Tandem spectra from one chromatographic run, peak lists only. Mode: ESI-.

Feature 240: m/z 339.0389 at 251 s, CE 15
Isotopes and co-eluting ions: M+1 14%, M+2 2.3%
{109.0302, 7}
{119.0508, 7}
{120.0529, 2}
{137.0250, 100}
{138.0281, 45}
{139.0292, 15}
{257.0818, 17}
{258.0851, 21}
{259.0894, 8}
{339.0381, 7}

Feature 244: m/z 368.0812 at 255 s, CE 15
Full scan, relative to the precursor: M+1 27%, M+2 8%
{103.9206, 30}
{115.0484, 26}
{160.9933, 41}
{165.0180, 40}
{167.8817, 35}
{173.0231, 26}
{244.0450, 32}
{247.8374, 35}
{270.8282, 54}
{287.0571, 36}
{287.8320, 100}
{300.8513, 31}
{307.0653, 27}
{322.0748, 59}

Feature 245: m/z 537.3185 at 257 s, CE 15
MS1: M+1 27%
{135.0455, 32}
{157.0129, 28}
{216.9082, 30}
{237.1024, 26}
{254.8550, 39}
{254.8607, 31}
{260.8717, 100}
{268.8522, 32}
{285.0414, 52}
{337.0370, 35}
{359.0191, 33}
{364.0736, 43}
{417.2115, 28}
{441.2249, 29}

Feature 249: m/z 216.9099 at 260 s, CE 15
{79.9561, 5}
{79.9595, 4}
{96.9600, 100}
{98.9575, 5}
{111.9068, 5}
{119.0488, 9}
{122.0384, 25}
{124.0166, 11}
{126.8455, 5}
{135.0819, 21}
{137.0615, 56}
{138.0650, 8}
{138.9281, 5}
{203.0668, 29}

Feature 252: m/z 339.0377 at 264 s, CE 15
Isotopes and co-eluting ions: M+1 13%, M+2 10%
{109.0285, 9}
{135.0456, 7}
{137.0246, 100}
{138.0277, 35}
{139.0316, 8}
{218.8674, 4}
{220.8654, 6}
{245.8590, 4}
{257.0822, 17}
{258.0858, 39}
{259.0861, 5}
{259.0971, 6}
{270.8280, 3}
{339.0384, 10}

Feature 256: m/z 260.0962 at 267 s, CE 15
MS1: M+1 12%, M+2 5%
{79.9566, 30}
{93.9727, 10}
{95.9522, 5}
{99.9238, 4}
{118.9421, 98}
{124.0076, 100}
{125.0075, 13}
{139.0212, 5}
{181.0692, 5}
{188.0853, 11}
{203.1087, 12}
{204.1171, 24}
{227.8561, 6}
{260.0965, 48}

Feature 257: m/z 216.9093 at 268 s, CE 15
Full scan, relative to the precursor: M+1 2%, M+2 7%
{95.9497, 6}
{96.9599, 86}
{98.9569, 13}
{124.0154, 8}
{136.0514, 6}
{137.0610, 100}
{138.9103, 7}
{139.0416, 24}
{161.0946, 9}
{166.8651, 7}
{189.0914, 11}
{199.8555, 28}
{201.8490, 8}
{204.1143, 12}

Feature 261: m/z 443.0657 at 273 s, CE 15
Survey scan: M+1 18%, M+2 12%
{110.0695, 23}
{113.0267, 16}
{167.0003, 27}
{185.0618, 17}
{225.0571, 19}
{247.8391, 23}
{254.8560, 46}
{264.1239, 24}
{269.0418, 40}
{269.0468, 100}
{271.0442, 17}
{279.1709, 25}
{309.3434, 16}
{323.1136, 23}

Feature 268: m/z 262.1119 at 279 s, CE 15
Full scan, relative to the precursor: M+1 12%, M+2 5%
{79.9581, 7}
{93.0701, 3}
{95.9513, 6}
{118.9410, 20}
{121.0298, 4}
{135.0451, 13}
{180.0666, 4}
{183.0129, 4}
{183.0484, 5}
{196.1365, 5}
{227.8500, 11}
{239.9863, 4}
{245.8531, 4}
{262.1108, 100}

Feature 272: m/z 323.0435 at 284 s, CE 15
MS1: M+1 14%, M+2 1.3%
{93.0343, 23}
{119.0506, 100}
{120.0539, 62}
{121.0298, 81}
{122.0337, 40}
{135.0459, 53}
{136.0488, 20}
{148.0486, 14}
{186.9296, 10}
{241.0872, 38}
{242.0904, 54}
{243.0937, 17}
{254.8559, 33}
{323.0419, 45}

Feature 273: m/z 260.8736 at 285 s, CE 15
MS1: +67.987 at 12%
{95.9526, 26}
{118.9427, 100}
{120.9362, 4}
{124.0086, 7}
{137.0614, 5}
{138.9105, 4}
{147.8927, 7}
{160.0404, 5}
{180.1136, 5}
{207.8572, 5}
{225.8535, 4}
{227.8499, 13}
{230.7680, 14}
{260.8735, 25}

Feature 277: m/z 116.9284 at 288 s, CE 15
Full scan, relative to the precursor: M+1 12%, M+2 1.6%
{99.9248, 100}
{100.9263, 9}
{101.1761, 8}
{116.9272, 17}

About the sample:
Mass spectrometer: Waters SYNAPT G2-S
